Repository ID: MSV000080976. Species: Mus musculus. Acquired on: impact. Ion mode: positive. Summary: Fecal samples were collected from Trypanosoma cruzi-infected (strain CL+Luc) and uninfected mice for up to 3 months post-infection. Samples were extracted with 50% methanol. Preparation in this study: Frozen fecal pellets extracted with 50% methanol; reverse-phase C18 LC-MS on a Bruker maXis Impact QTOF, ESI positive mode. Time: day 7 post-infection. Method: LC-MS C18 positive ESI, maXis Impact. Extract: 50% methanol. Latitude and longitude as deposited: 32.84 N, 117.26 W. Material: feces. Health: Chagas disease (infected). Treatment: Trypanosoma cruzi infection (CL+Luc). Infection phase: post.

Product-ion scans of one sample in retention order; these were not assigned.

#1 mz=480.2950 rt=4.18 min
>50%: 126.027, 208.069, 337.256, 462.268 | 10-50%: 110.076, 120.085, 147.121, 156.081, 157.104, 185.136, 199.151, 209.136, 227.146, 319.245, 338.258, 438.301, 463.274, 466.292

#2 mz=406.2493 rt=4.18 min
>50%: 169.138, 213.163 | 10-50%: 86.102, 100.081, 109.069, 112.117, 119.090, 120.085, 121.106, 126.134, 127.091, 133.104, 136.081, 214.167, 265.120, 279.173, 293.116, 353.249

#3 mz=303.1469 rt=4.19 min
>50%: 257.131 | 10-50%: 146.063, 180.106, 228.091, 229.137, 243.117, 258.133, 285.125 | <10%: 131.091, 147.122, 201.143, 212.108, 214.121, 230.140, 240.103, 241.101, 242.109, 255.117

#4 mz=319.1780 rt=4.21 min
>50%: 148.080, 166.091, 194.085 | 10-50%: 134.065, 136.079, 149.085, 164.075, 176.075 | <10%: 106.070, 124.080, 132.086, 135.071, 138.096, 167.094, 195.089, 259.146

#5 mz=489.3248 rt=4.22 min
>50%: 120.085, 233.168 | 10-50%: 86.102, 116.076, 229.159, 234.172, 261.163, 345.146 | <10%: 121.088, 138.095, 168.069, 199.184, 262.165, 289.124, 346.150, 349.144, 487.355

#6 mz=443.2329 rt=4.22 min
>50%: 177.059 | 10-50%: 145.033, 178.061, 250.148, 267.173 | <10%: 117.037, 137.065, 146.035, 149.064, 251.151

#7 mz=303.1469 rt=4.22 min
>50%: 146.065, 180.106, 227.122, 255.117 | 10-50%: 93.073, 105.074, 124.081, 148.079, 149.137, 198.091, 210.095, 212.100, 226.075, 229.137, 240.095, 241.100, 256.118, 257.132

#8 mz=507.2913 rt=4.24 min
>50%: 382.261 | 10-50%: 85.034, 119.090, 126.026, 137.100, 144.106, 175.152, 185.136, 203.147, 221.157, 381.276, 383.265, 435.258 | <10%: 162.116, 193.162, 222.161, 328.162, 346.171

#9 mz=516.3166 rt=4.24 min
>50%: 126.027, 337.255, 462.269 | 10-50%: 147.121, 159.121, 161.137, 173.137, 185.136, 199.152, 208.067, 213.167, 319.245, 338.259, 355.265, 463.274, 480.280 | <10%: 300.129, 309.260

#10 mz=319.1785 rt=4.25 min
>50%: 108.086, 136.080, 148.080, 150.096, 151.081, 166.090, 168.106, 194.085 | 10-50%: 83.091, 124.080, 126.096, 134.065, 164.075, 176.073, 178.091, 196.100 | <10%: 132.086, 166.054

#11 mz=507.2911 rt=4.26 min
>50%: 221.157, 382.262 | 10-50%: 85.034, 119.091, 126.026, 144.106, 175.152, 185.137, 203.146, 222.160, 381.277, 383.265, 435.258 | <10%: 123.085, 137.100, 161.138, 193.162, 346.171

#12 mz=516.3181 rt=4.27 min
>50%: 126.026, 337.255, 462.270 | 10-50%: 147.120, 159.121, 161.136, 199.152, 208.067, 213.167, 319.245, 338.259, 355.267, 463.272, 480.280 | <10%: 133.105, 173.137, 241.162, 300.130

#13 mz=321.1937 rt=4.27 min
>50%: 148.080, 151.079 | 10-50%: 108.086, 123.085, 126.096, 134.065, 136.080, 150.096, 152.080, 164.075, 166.090, 168.106, 176.077, 178.091, 194.086, 196.099 | <10%: 135.086, 147.121

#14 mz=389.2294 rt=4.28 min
>50%: 317.196 | 10-50%: 318.200 | <10%: 123.121, 202.034, 260.039, 331.215

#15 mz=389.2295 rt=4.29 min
>50%: 317.196 | 10-50%: 285.113, 318.200 | <10%: 95.091, 107.091, 109.107, 121.105, 123.085, 133.106, 145.106, 147.119, 161.065, 202.041, 242.029, 244.047, 253.090, 260.041, 331.211

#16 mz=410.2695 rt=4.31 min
>50%: 177.059 | 10-50%: 123.048, 131.074, 145.034, 147.049, 235.147, 249.151 | <10%: 85.033, 103.082, 109.106, 145.106, 148.052, 149.063, 178.061, 218.124, 235.065, 265.160, 408.274

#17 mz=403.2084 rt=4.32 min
>50%: 331.175 | 10-50%: 332.178, 345.190 | <10%: 273.172, 346.195

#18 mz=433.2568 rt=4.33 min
>50%: 361.222 | 10-50%: 362.227

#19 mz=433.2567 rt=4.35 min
>50%: 361.222 | 10-50%: 362.225 | <10%: 247.088, 351.186, 363.229

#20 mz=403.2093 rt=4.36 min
>50%: 331.175 | 10-50%: 332.178 | <10%: 120.085, 209.109, 273.171, 345.189

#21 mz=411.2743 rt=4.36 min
>50%: 85.034, 123.048, 249.152 | 10-50%: 124.052, 131.075, 144.107, 147.047, 149.064, 163.079, 221.157, 250.155, 267.163, 351.183 | <10%: 103.080, 177.057, 177.130, 222.159, 409.222

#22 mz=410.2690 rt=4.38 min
>50%: 85.034, 123.049, 249.152 | 10-50%: 124.052, 144.107, 147.049, 149.065, 163.080, 221.158, 250.157, 351.183 | <10%: 109.105, 135.120, 161.134, 231.140, 267.161, 393.223, 408.286

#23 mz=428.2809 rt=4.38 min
>50%: 384.277 | 10-50%: 85.035, 107.089, 121.106, 133.105, 135.086, 144.106, 145.106, 147.121, 149.136, 151.116, 177.167, 205.162, 223.172, 361.222, 385.283 | <10%: 149.105, 426.298

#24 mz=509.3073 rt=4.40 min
>50%: 384.277 | 10-50%: 85.034, 126.027, 144.106, 177.168, 259.193, 297.208, 330.176, 383.293, 385.280 | <10%: 180.106, 195.178, 240.200, 241.183, 260.197, 325.204, 343.214, 348.187

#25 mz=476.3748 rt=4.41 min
>50%: 405.248 | 10-50%: 85.034, 279.235, 406.251 | <10%: 81.076, 95.091, 107.090, 109.105, 121.106, 123.121, 135.122, 144.106, 147.121, 161.138, 261.225, 280.238, 351.188, 369.199

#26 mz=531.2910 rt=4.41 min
>50%: 148.008 | 10-50%: 120.085, 126.026, 144.105, 177.058, 262.181, 347.184, 370.167, 402.193, 404.292, 406.260, 450.299, 468.255, 472.199, 473.203, 486.264, 487.269, 514.262

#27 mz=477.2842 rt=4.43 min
>50%: 405.248 | 10-50%: 406.251 | <10%: 85.033, 95.091, 109.105, 121.107, 144.106, 149.138, 279.235, 351.190, 407.256, 419.267

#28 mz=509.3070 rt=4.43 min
>50%: 126.026, 384.276 | 10-50%: 85.034, 86.102, 130.091, 180.105, 255.175, 259.193, 297.210, 325.179, 330.175, 343.170, 383.294, 385.279, 471.286, 472.286, 489.300, 507.318

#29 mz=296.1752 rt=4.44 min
>50%: 124.080, 285.163 | 10-50%: 96.087, 107.054, 110.065, 125.089, 126.097, 136.080, 164.075, 180.103, 211.127, 271.147, 283.147, 286.165 | <10%: 212.133, 225.142, 269.128, 270.142

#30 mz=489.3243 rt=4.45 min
>50%: 120.085, 233.168 | 10-50%: 86.102, 116.075, 229.158, 234.171, 261.163, 262.166 | <10%: 117.079, 121.089, 230.163, 419.228

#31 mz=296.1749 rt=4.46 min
>50%: 124.080, 285.162 | 10-50%: 96.085, 105.075, 107.054, 110.065, 119.088, 125.087, 136.081, 164.076, 180.106, 206.119, 211.126, 223.120, 225.139, 269.131, 270.139, 286.168

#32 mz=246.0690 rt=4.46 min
>50%: 228.051 | 10-50%: 182.065, 229.054 | <10%: 154.069, 166.070, 167.077, 183.068, 184.081, 194.064, 204.053, 212.073, 230.048

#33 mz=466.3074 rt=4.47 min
>50%: 110.076, 156.081, 420.287 | 10-50%: 145.106, 157.105, 421.290, 422.300, 423.304 | <10%: 95.092, 121.106, 125.100, 157.084, 165.133, 171.121, 175.116, 271.209, 402.279, 464.302

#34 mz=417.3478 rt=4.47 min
>50%: 345.190 | 10-50%: 106.053, 110.076, 119.090, 120.086, 133.106, 135.122, 151.080, 152.084, 159.121, 161.137, 228.161, 273.169, 294.139, 295.145, 346.197, 379.297, 397.314

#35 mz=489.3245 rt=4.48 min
>50%: 120.085, 233.168 | 10-50%: 86.102, 116.075, 229.158, 234.171, 261.163 | <10%: 121.088, 262.166, 374.246, 419.227

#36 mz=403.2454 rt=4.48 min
>50%: 331.211 | 10-50%: 332.215

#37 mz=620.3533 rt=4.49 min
>50%: 206.121, 277.194, 454.271, 472.282 | 10-50%: 207.124, 278.197, 373.179, 455.270, 465.226, 466.235, 467.242, 473.285 | <10%: 250.146, 307.205, 442.271, 464.219, 468.249, 591.315

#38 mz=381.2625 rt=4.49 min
>50%: 131.075 | 10-50%: 103.080, 119.090, 121.106, 185.134, 213.132, 231.140 | <10%: 95.090, 105.077, 107.091, 143.089, 145.104, 147.118, 157.107, 159.121, 185.099, 232.147, 379.259

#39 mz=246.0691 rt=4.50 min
>50%: 228.051 | 10-50%: 182.064, 194.062, 212.075, 229.053 | <10%: 91.060, 115.057, 119.090, 143.090, 145.067, 159.034, 166.069, 184.078, 204.050

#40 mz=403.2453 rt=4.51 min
>50%: 331.212 | 10-50%: 332.215

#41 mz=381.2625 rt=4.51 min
>50%: 131.075 | 10-50%: 103.080, 231.141 | <10%: 59.057, 85.071, 91.061, 95.089, 104.084, 105.074, 107.088, 117.096, 132.078, 133.104, 157.104, 175.147, 189.093, 213.131, 379.253

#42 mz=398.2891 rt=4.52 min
>50%: 131.075, 331.211 | 10-50%: 103.081 | <10%: 72.087, 117.095, 132.077, 135.085, 157.105, 173.100, 173.136, 175.136, 263.086, 273.163, 344.264, 363.306, 364.287, 379.296, 381.315

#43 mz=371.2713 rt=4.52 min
>50%: 353.250 | 10-50%: 95.091, 105.075, 109.106, 119.090, 121.106, 133.106, 135.121, 145.106, 147.122, 157.107, 159.121, 161.138, 185.136, 197.136, 211.151, 225.166, 335.241

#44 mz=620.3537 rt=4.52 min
>50%: 373.178, 464.220, 465.226, 466.236 | 10-50%: 206.121, 250.111, 277.193, 299.142, 374.181, 421.238, 454.273, 467.240, 468.249, 472.281, 496.246, 497.252, 589.303, 591.317

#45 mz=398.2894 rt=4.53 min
>50%: 131.075, 331.211 | 10-50%: 103.080 | <10%: 72.087, 85.032, 117.097, 132.078, 135.085, 145.104, 159.120, 364.287, 381.315

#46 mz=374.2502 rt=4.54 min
>50%: 95.091, 109.105 | 10-50%: 81.075, 93.075, 105.075, 107.090, 119.090, 121.105, 123.121, 133.104, 135.123, 145.105, 147.121, 149.137, 159.121, 161.137, 279.234, 313.221

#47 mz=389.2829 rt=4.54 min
>50%: 353.250 | 10-50%: 95.089, 107.091, 119.091, 121.105, 131.090, 133.105, 145.106, 147.121, 157.106, 159.121, 185.136, 197.136, 211.153, 225.168, 335.239, 354.252, 371.261

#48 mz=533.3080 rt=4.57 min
>50%: 126.026, 408.276 | 10-50%: 85.034, 144.106, 145.108, 147.120, 211.151, 229.161, 247.170, 337.260, 372.185, 407.293, 409.280, 483.359, 501.370, 519.381 | <10%: 248.175, 354.180

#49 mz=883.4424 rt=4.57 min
>50%: 323.094, 439.188, 617.250 | 10-50%: 250.146, 315.137, 324.097, 422.162, 440.193, 493.198, 589.253, 615.234, 618.254 | <10%: 137.064, 267.172, 298.111, 437.174, 590.262, 619.258

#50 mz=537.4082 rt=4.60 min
>50%: 483.361, 501.371 | 10-50%: 129.107, 130.091, 137.065, 147.118, 227.145, 319.245, 337.255, 338.258, 484.363, 502.374, 519.380, 520.389, 535.294 | <10%: 84.087, 209.137, 229.162

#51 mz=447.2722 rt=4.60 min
>50%: 375.238 | 10-50%: 376.242 | <10%: 124.081, 145.107, 253.195

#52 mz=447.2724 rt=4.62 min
>50%: 375.238 | 10-50%: 376.242 | <10%: 140.112, 253.197

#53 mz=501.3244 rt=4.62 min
>50%: 217.174, 245.168, 273.163 | 10-50%: 98.102, 116.075, 132.086, 134.102, 229.159, 246.171, 274.167 | <10%: 86.102, 218.177, 345.147, 363.157

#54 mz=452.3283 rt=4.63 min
>50%: 110.076, 156.082, 406.309 | 10-50%: 133.108, 135.121, 145.106, 171.122, 173.137, 211.153, 253.198, 377.243, 379.300, 397.313, 398.317, 407.311, 415.322, 449.264, 450.297

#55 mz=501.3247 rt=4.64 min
>50%: 217.174, 245.168 | 10-50%: 98.101, 116.075, 132.086, 134.101, 246.171, 273.163 | <10%: 86.102, 120.086, 126.027, 218.178, 229.158, 274.167, 337.253, 448.336, 466.346, 484.355

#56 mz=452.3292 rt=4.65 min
>50%: 110.076, 156.081, 406.310 | 10-50%: 107.091, 133.106, 145.106, 147.122, 159.120, 171.122, 211.151, 213.169, 253.199, 379.300, 397.310, 398.314, 407.313, 415.320, 416.325

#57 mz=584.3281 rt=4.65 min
>50%: 120.086, 182.086, 295.169, 424.226 | 10-50%: 70.071, 137.065, 259.111, 277.156, 323.163, 425.232, 426.241, 452.220, 453.221, 470.231, 471.236, 581.360, 582.377 | <10%: 279.133

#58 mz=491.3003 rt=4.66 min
>50%: 419.264 | 10-50%: 420.268 | <10%: 149.101, 189.131, 209.136, 333.225, 351.191, 421.269, 476.249, 489.325

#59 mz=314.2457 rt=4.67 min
>50%: 85.034 | 10-50%: 109.106, 144.106, 153.132, 255.162 | <10%: 86.038, 95.092, 107.090, 111.122, 135.121

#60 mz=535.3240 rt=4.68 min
>50%: 410.293 | 10-50%: 126.027, 144.106, 249.188, 409.308, 411.296 | <10%: 85.034, 121.106, 133.105, 135.122, 137.101, 147.121, 213.168, 231.178, 250.191, 351.219, 356.192, 374.203

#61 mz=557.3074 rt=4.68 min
>50%: 148.008, 432.277, 554.247, 555.251 | 10-50%: 85.034, 126.027, 144.107, 145.106, 192.105, 288.197, 305.189, 373.203, 396.183, 428.212, 431.291, 433.280, 498.213, 536.234

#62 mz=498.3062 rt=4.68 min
>50%: 126.027, 337.255, 462.269 | 10-50%: 159.122, 162.117, 185.136, 199.152, 208.067, 209.136, 211.151, 213.166, 227.147, 245.167, 273.163, 319.245, 338.257, 463.270, 464.283

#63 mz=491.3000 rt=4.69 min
>50%: 419.263 | 10-50%: 420.268 | <10%: 147.120, 149.100, 287.165, 367.130, 368.138, 433.278

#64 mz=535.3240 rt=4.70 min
>50%: 410.293 | 10-50%: 85.034, 121.106, 126.027, 144.106, 249.189, 409.308, 411.296 | <10%: 133.106, 135.121, 137.101, 147.122, 213.168, 231.178, 250.192, 351.219, 374.202, 463.289

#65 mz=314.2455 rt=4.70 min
>50%: 85.034 | 10-50%: 93.077, 105.075, 109.106, 119.089, 135.121, 144.105, 153.132, 157.106, 159.032, 159.121, 161.137, 186.042, 214.036, 242.031, 255.159, 256.083, 260.040

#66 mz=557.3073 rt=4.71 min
>50%: 192.106 | 10-50%: 148.008, 305.189, 333.183, 554.246, 555.249 | <10%: 116.075, 137.064, 144.106, 229.158, 249.165, 288.198, 373.198, 396.185, 428.210, 432.275, 498.216, 536.235

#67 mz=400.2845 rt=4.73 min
>50%: 85.034, 221.158 | 10-50%: 95.091, 119.091, 121.105, 123.085, 133.106, 137.100, 144.106, 159.122, 161.136, 175.152, 185.137, 203.147, 331.212 | <10%: 109.106, 204.149, 222.161

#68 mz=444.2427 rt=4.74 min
>50%: 137.064, 351.088 | 10-50%: 138.065, 176.051, 243.212, 250.147, 267.173, 319.063, 323.093, 352.091 | <10%: 85.036, 121.105, 138.095, 147.120, 159.122, 251.150, 375.239, 426.254

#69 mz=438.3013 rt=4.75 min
>50%: 123.049, 277.182 | 10-50%: 85.034, 137.064, 144.107, 163.079, 179.038, 249.188, 278.187, 379.216 | <10%: 119.090, 121.104, 124.051, 145.107, 149.064, 295.193, 351.091, 401.239

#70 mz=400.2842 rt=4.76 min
>50%: 366.303, 383.329 | 10-50%: 72.087, 85.034, 91.061, 95.089, 107.054, 119.090, 133.106, 175.153, 203.147, 221.157, 242.179, 267.235, 348.293, 365.320, 367.307, 384.322

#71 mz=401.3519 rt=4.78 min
>50%: 366.303, 383.329 | 10-50%: 72.087, 93.076, 95.091, 107.093, 109.107, 159.121, 242.178, 259.206, 267.235, 331.216, 348.294, 349.294, 365.318, 367.305, 384.316 | <10%: 119.090

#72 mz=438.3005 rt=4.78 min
>50%: 123.049, 277.184 | 10-50%: 85.033, 124.051, 126.026, 130.069, 133.106, 135.123, 137.064, 147.120, 157.105, 159.121, 179.038, 249.191, 278.183, 379.214, 401.233, 419.245

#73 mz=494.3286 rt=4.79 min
>50%: 312.199 | 10-50%: 134.065, 157.069, 159.085, 161.064, 174.095, 182.086, 245.157, 258.189, 287.168, 313.190, 330.210, 331.083, 331.214, 376.217, 412.292, 430.298, 491.283

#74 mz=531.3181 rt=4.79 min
>50%: 397.313, 415.323 | 10-50%: 159.121, 269.193, 271.210, 297.224, 379.303, 380.308, 398.315, 416.328, 529.298 | <10%: 109.105, 143.112, 145.104, 149.136, 171.120, 251.182, 463.287
